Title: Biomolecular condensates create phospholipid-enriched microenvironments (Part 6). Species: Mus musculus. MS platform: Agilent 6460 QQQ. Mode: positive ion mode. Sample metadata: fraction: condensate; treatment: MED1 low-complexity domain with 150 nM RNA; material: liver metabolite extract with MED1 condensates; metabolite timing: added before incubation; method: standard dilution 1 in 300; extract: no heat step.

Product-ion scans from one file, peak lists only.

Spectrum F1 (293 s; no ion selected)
(623.500, 1.00)

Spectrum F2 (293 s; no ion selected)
(570.600, 1.00)

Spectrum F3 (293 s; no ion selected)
(184.100, 1.00)

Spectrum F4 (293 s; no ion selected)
(603.500, 1.00)

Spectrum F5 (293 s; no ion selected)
(184.100, 1.00)

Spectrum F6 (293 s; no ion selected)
(575.500, 1.00)

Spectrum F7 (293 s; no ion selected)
(346.300, 1.00)

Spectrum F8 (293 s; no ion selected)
(184.100, 1.00)

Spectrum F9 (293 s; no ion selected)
(184.100, 1.00)

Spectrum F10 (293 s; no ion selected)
(184.100, 1.00)

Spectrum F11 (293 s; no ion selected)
(184.100, 1.00)

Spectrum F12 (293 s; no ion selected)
(184.100, 1.00)
